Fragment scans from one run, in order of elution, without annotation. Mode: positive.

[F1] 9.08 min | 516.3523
strong (>30%): 516.3504
medium (5-30%): 309.2823 513.3843
weak (<5%): 157.1245 184.0757 371.2464 514.3444 514.3858

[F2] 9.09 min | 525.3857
strong (>30%): 525.3836
medium (5-30%): 522.6029 523.3674 523.6089
weak (<5%): 211.0975 523.8506

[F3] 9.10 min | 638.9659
strong (>30%): 117.0927 175.1343 389.2557 563.3830 621.4273 635.4202 635.7516 636.0977
medium (5-30%): 115.0751 157.0956 233.1750 313.2030 331.2134 371.2374 447.2981 505.3456 636.4119 636.7411 637.4129

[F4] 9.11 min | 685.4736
strong (>30%): 685.4750
medium (5-30%): 335.2225 391.2509 683.4572
weak (<5%): 184.0766 229.1447 277.2230 317.2161 318.2152 319.2300 337.2766 347.1718 353.2353 353.2895 373.2373 374.2411 375.2451 389.2334 392.2545 545.3649 589.4911 682.4460

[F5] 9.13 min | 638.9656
strong (>30%): 117.0933 157.1254 175.1354 186.1279 233.1774 234.1810 303.1444 331.2204 389.2589 447.2977 505.3481 563.3846 621.4321 635.4308 635.7519 636.0834
medium (5-30%): 283.2644 313.2095 371.2465 636.4161 636.9107 637.4391

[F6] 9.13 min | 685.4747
strong (>30%): 685.4745
medium (5-30%): 683.4612
weak (<5%): 95.0869 107.0885 184.0764 227.1289 229.1489 277.2182 317.2173 333.2083 335.2244 336.2294 337.2785 338.2778 351.2590 353.2330 373.2377 389.2388 391.2483 531.4077 589.4965 682.4492

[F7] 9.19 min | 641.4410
strong (>30%): 641.4395
medium (5-30%): 115.0772 117.0914 597.4237 639.4254
weak (<5%): 186.0976 598.4313 619.4037 638.4276

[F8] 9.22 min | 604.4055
strong (>30%): 604.4077
medium (5-30%): 101.0606 309.2834 601.0589 601.3898
weak (<5%): 115.0780 117.0906 138.0588 157.1231 161.1348 184.0824 383.3744 600.7264 601.7382 602.4053

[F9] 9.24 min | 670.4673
strong (>30%): 670.4656
medium (5-30%): 117.0929 667.4621 668.4573
weak (<5%): 133.0888 157.1239 175.1358 215.1518 233.1826 310.2859 313.2046 317.2233 319.2184 371.2476 389.2535 429.2938 447.2996 603.4177 622.0424 623.0408 668.8813 668.9380

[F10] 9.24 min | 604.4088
strong (>30%): 604.4074
medium (5-30%): 101.0616 601.0588 601.3922 601.7325
weak (<5%): 115.0792 117.0918 175.1380 309.2877 324.3007 600.7164

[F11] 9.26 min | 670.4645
strong (>30%): 670.4648
medium (5-30%): 667.4636
weak (<5%): 99.0809 115.0753 117.0941 157.1062 157.1256 175.1370 186.1266 233.1777 317.2151 319.2330 353.2730 371.2422 373.2466 389.2566 429.2888 447.2942 622.0315 623.0468 668.4473 668.9367

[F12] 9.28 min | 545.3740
strong (>30%): 545.3741
weak (<5%): 157.1248 371.2427 524.3555 525.3508

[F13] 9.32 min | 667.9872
strong (>30%): 117.0929 175.1367 233.1759 319.2280 375.2513 389.2647 447.2975 505.3431 664.4363 664.7734
medium (5-30%): 101.0613 157.1073 157.1235 313.2053 317.2126 335.2635 371.2393 506.3433 563.3788 621.4258 622.0349 665.4567

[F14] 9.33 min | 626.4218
strong (>30%): 623.0416 626.4194
medium (5-30%): 541.0156 624.0439 624.4100
weak (<5%): 87.0461 99.0816 117.0924 157.1253 175.1371 309.2848 456.9985 479.0069 540.0092 559.0277 603.4200 603.9177 604.4196 622.0387 622.9455

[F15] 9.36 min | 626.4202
strong (>30%): 623.0410
medium (5-30%): 541.0211 624.0424 626.4176
weak (<5%): 101.0630 309.2841 456.9950 477.9946 478.9944 531.4084 559.0240 622.0427 622.9254 623.4188 624.4196

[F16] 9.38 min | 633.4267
strong (>30%): 633.4265
medium (5-30%): 101.0618 630.0742 630.4139 630.7408
weak (<5%): 93.0724 115.0768 159.1254 309.2841 429.2909 535.4328 611.0785 630.9179 631.0801 631.4310 631.7993

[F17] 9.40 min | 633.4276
strong (>30%): 633.4258
medium (5-30%): 101.0611 630.4054
weak (<5%): 157.1247 227.2119 233.1777 309.2854 532.4177 630.0801 630.7347 631.4274

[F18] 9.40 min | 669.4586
strong (>30%): 666.5096 669.4591
medium (5-30%): 375.2573 622.0370 667.4625 667.5124 667.9404
weak (<5%): 101.0612 115.0760 257.1930 283.2725 311.1939 317.2131 319.2241 335.2679 353.2374 389.2563 410.2618 445.2806 561.3652 665.4996 666.9197

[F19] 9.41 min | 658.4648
strong (>30%): 655.4381 655.9409 656.4426
medium (5-30%): 115.0763 117.0931 157.1248 175.1360 227.1295 269.1806 313.2026 313.2805 314.2813 387.2415 445.2837 503.3279 561.3592 619.4145 623.3978 632.4352 656.9453
weak (<5%): 139.1139

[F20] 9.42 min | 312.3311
strong (>30%): 312.3307
medium (5-30%): 88.0772 310.3159

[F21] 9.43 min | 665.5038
strong (>30%): 665.5052
medium (5-30%): 353.2333 409.2618 663.4905
weak (<5%): 87.0448 115.0796 117.0918 175.1346 309.2846 313.2766 314.2831 317.2115 337.2789 354.2329 407.2413 410.2647 622.0328 662.4665 662.9500 663.4413 663.9438

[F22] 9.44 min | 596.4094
strong (>30%): 596.4041
medium (5-30%): 157.1241 227.2037
weak (<5%): 99.0797 101.0626 593.3990

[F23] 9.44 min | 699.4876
strong (>30%): 699.4850
weak (<5%): 101.0626 115.0783 117.0928 157.1248 175.1356 184.0762 186.1215 215.1682 233.1773 244.1700 255.1595 291.2250 309.2826 389.2584 447.2991 603.4487 696.4774 696.9564 697.4736 697.9619

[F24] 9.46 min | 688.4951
strong (>30%): 117.0929 175.1356 685.4869 686.4868 688.4927
medium (5-30%): 99.0818 101.0604 118.0968 157.1230 186.1267 233.1772 262.2583 313.2068 313.2780 331.2115 371.2452 389.2495 429.2881 447.3008 603.4184 679.4662 684.9730

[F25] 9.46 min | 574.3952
strong (>30%): 574.3956
weak (<5%): 115.0768 157.1245 158.1310 309.2798 371.2454 553.3712 553.8652 571.3647 572.0402

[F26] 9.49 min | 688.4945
strong (>30%): 117.0922 175.1360 233.1780 685.4726 686.4787
medium (5-30%): 59.0517 99.0833 115.0771 157.1248 255.1645 291.2231 313.2047 331.2138 371.2444 389.2571 409.2656 429.2917 447.2997 505.3465 679.4636 686.9648 688.4855

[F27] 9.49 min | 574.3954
strong (>30%): 574.3956
weak (<5%): 115.0788 133.0896 157.1264 175.1349 277.2195 309.2761 323.2940 353.2372 371.2505 411.2815 429.2906 553.3735 553.8752 554.3774 571.3753 571.7033 572.0352

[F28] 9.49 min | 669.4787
strong (>30%): 669.4723
medium (5-30%): 666.5107 667.4653
weak (<5%): 87.0463 115.0786 117.0934 157.1249 175.1333 186.0966 227.2032 283.2699 309.2857 317.2089 354.2359 373.2433 389.2604 622.0384 665.5096 666.4505 666.9630 667.4122 667.5120

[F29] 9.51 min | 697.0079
strong (>30%): 115.0792 117.0922 157.1226 175.1341 186.1279 233.1788 389.2556 447.2991 505.3390 621.4200 679.4706 693.4609 693.7924 694.1207 694.4695 694.9700 695.4664
medium (5-30%): 291.2195 313.2011 371.2460 506.3475 595.4952

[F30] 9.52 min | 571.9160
strong (>30%): 101.0605 157.1228 295.1951 553.3730 568.3864 569.3876

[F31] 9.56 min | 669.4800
strong (>30%): 669.4822
medium (5-30%): 317.2150 667.4645
weak (<5%): 227.1293 311.3046 318.2174 335.2604 351.2601 373.2442 374.2404 622.0411 666.4335 667.3970

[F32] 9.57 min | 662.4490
strong (>30%): 662.4486
medium (5-30%): 101.0610
weak (<5%): 117.0934 157.1248 179.1457 184.0778 277.2238 295.2361 317.2157 337.2817 351.2652 371.2490 373.2441 659.3704 659.4410 659.7887 660.1057 660.4398

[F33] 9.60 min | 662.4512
strong (>30%): 662.4487
medium (5-30%): 101.0625
weak (<5%): 99.0811 115.0774 117.0932 157.1234 175.1337 227.2008 277.2211 309.2841 373.2378 622.0413 659.4410 659.9368 660.4607

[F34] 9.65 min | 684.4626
strong (>30%): 684.4613
medium (5-30%): 117.0931 381.3906 645.6425 682.4611 682.9583
weak (<5%): 87.0457 99.0806 115.0778 157.1255 175.1356 233.1792 309.2850 310.2782 364.3654 382.3928 389.2528 646.6379 661.4608 661.9632 662.4546 681.4478

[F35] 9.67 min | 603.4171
strong (>30%): 603.4169
weak (<5%): 99.0824 157.1230 177.1252 295.1896 309.2807 323.2939 353.2344 371.2475 411.2769 429.2761 582.3900 582.8929 600.4261 600.7332 601.0672 601.4246 601.4738

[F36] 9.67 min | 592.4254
strong (>30%): 157.1255 589.3965
medium (5-30%): 81.0328 99.0821 115.0775 117.0908 158.1274 175.1370 215.1670 313.2052 353.2364 371.2493 411.2788 429.2876 469.3116 487.3316 527.3658 545.3754 588.8982 589.8962 590.3894 590.7183

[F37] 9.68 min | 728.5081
strong (>30%): 728.5070
weak (<5%): 117.0912 157.1221 175.1348 186.1252 233.1769 277.2200 291.2216 331.2174 371.2471 389.2546 429.2854 447.3029 552.5109 589.4894 590.4926 613.4935 629.4907 631.4990 679.4662 725.5008 726.0000

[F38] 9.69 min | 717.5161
strong (>30%): 117.0930 175.1348 233.1779 713.9810 714.4819
medium (5-30%): 115.0771 157.1239 184.0762 186.1243 255.1602 304.2677 313.1994 389.2565 447.2990 505.3380 563.3832 575.5137 577.5256 599.4355 621.4219 714.9901 715.4864

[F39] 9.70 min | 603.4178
strong (>30%): 603.4161
weak (<5%): 99.0826 115.0760 157.1239 273.2104 309.2886 353.2361 371.2435 545.3774 582.3961 582.8975 583.3948 600.4216 601.4055

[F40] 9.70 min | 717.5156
strong (>30%): 117.0929 175.1354 233.1800 389.2576 713.9887 714.4797
medium (5-30%): 99.0818 115.0771 157.1262 184.0752 186.1255 255.1615 304.2669 313.2044 331.2131 447.2987 505.3394 563.3853 575.5087 577.5255 621.4242 679.4739

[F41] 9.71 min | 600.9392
strong (>30%): 115.0762 117.0910 157.1236 309.2798 582.3937 597.9209 599.4313
medium (5-30%): 99.0872 175.1340 215.1720 598.4449 599.3765

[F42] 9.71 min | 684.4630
strong (>30%): 684.4608
medium (5-30%): 157.1244 682.4496
weak (<5%): 87.0459 101.0613 115.0746 117.0922 175.1347 215.1676 227.2070 233.1787 371.2489 447.3082 505.3443 589.4995 633.4174 660.4446 661.4641 661.9580 664.4448 681.4948 681.9795

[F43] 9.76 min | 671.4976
strong (>30%): 669.4596 669.9454 671.4960
medium (5-30%): 101.0603 115.0758 157.1268 319.2286 333.2094 375.2558 668.4561 668.7722 668.9429 669.1083
weak (<5%): 81.0700 117.0947 158.1306 371.2448 389.2356 429.2978 619.4147 646.9290 669.7821

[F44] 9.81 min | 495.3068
strong (>30%): 495.3068
weak (<5%): 493.3531

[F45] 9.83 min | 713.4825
strong (>30%): 713.4819
medium (5-30%): 117.0918
weak (<5%): 87.0460 101.0613 115.0783 157.1249 175.1343 186.1291 233.1786 304.2691 309.2812 313.2061 389.2586 445.2828 447.2967 505.3378 563.3799 575.5117 690.4803 690.9796 710.4775 711.4839

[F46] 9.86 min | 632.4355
strong (>30%): 632.4358
weak (<5%): 115.0763 117.0918 157.1258 309.2686 323.3021 337.2776 371.2474 429.2872 611.4173 611.9177 629.4111 629.7486 630.0873 630.4170

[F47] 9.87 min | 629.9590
strong (>30%): 99.0801 157.1236 309.2832 611.4133 626.4314
medium (5-30%): 115.0751 117.0915 215.1673 313.1993 353.2378 371.2366 429.2861 469.3137 533.4360 545.3694 611.9196 621.4225 626.9388 627.4406

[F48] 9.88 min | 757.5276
strong (>30%): 757.5270
medium (5-30%): 184.0757 755.5373
weak (<5%): 117.0927 175.1348 186.1275 233.1789 306.2803 320.2622 337.2758 371.2430 389.2542 447.2953 505.3365 563.3826 615.5054 617.5178 621.4247 679.4679 754.4986 755.0139 755.4182

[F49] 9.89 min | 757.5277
strong (>30%): 757.5262
medium (5-30%): 184.0756 755.5368
weak (<5%): 117.0925 157.1042 175.1353 185.0776 186.1252 215.1472 233.1765 306.2831 313.2007 389.2538 447.2991 563.3802 615.5040 617.5222 621.4206 698.4621 737.5084 754.4968 754.9984

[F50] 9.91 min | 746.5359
strong (>30%): 117.0929 175.1352 184.0747 233.1779 389.2545 447.2965 505.3369 603.5420 605.5565 606.5599 743.0053 743.5048
medium (5-30%): 115.0771 157.1085 157.1226 186.1251 313.2027 563.3840 604.5372 621.4255 679.4662 744.0090

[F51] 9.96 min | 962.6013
strong (>30%): 962.6005
medium (5-30%): 681.3519 683.3745
weak (<5%): 101.0596 117.0924 175.1366 184.0759 233.1803 336.2616 337.2656 599.5060 682.3560 684.3691 736.5480 763.4814 820.5571 958.6505 959.1526 959.6978 960.0872 960.1465 960.7030

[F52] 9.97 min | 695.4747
strong (>30%): 597.4938 598.4980
medium (5-30%): 87.0465 101.0614 261.2253 262.2551 337.2783 417.2562 516.4766 523.4540 541.4669 542.4752 599.5062 675.4528 675.9579 692.7889 693.1176 693.4608 693.5355 695.4708
weak (<5%): 524.4640 693.7922

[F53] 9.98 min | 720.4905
strong (>30%): 720.4891
medium (5-30%): 101.0610 117.0933 263.2611 717.4742 717.8129 718.1411 718.4778 718.9823
weak (<5%): 99.0830 108.0882 157.1211 175.1360 233.1764 262.2528 264.2648 307.2741 309.2808 519.4900 577.5215 663.4446 717.9996

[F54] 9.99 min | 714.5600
strong (>30%): 262.2564
medium (5-30%): 250.2567 263.2596 272.2625 280.2671 504.4828 516.4840 517.4871 518.4962 534.4954 535.4982 696.5495
weak (<5%): 233.2296 245.2298 251.2593 281.2698 304.2673 505.4875 519.5026 697.5522

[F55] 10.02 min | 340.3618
strong (>30%): 340.3621
medium (5-30%): 88.0786 338.3444

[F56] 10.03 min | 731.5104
strong (>30%): 87.0456 115.0779 117.0919 175.1368 313.2791 573.4942 591.5048 592.5115 597.4921 619.4785 717.4548 727.9995 728.5403
medium (5-30%): 157.1252 184.0755 203.1303 261.2237 417.2514 475.2957 533.3334 727.5378 729.4894

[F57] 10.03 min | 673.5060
strong (>30%): 671.4938 673.5096
medium (5-30%): 309.2851 335.2233 337.2430 670.4739
weak (<5%): 115.0775 117.0924 157.1250 184.0764 295.1880 325.2748 338.2415 391.2500 393.2689 669.9569 670.9417 671.9433

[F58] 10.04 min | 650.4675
strong (>30%): 99.0819 157.1241 429.2867 647.4429 647.4816 648.7621
medium (5-30%): 115.0777 117.0939 215.1692 233.1787 279.2367 295.1891 309.2830 337.2791 353.2358 371.2464 411.2722 469.3198 646.9293 647.9439 648.0909 648.4411

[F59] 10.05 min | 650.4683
strong (>30%): 157.1249 371.2470 648.7643
medium (5-30%): 81.0322 99.0815 115.0776 117.0930 158.1270 215.1667 233.1794 295.1946 309.2842 353.2358 411.2739 429.2899 469.3202 487.3281 527.3643 646.9363 647.4372 647.9388 648.4292

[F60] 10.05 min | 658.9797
strong (>30%): 157.1249 309.2838 640.4399 655.4547 655.9586
medium (5-30%): 99.0821 115.0762 117.0936 158.1269 177.1218 206.1436 215.1637 310.2868 371.2409 429.2900 640.9300 655.4008 656.4561 657.4606

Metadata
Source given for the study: food metagenome
Acquired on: maXis
Extract: ethanol-water
Method: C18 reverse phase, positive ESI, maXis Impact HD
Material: food
Study: GFOP - Food - Plate1-26;28
MassIVE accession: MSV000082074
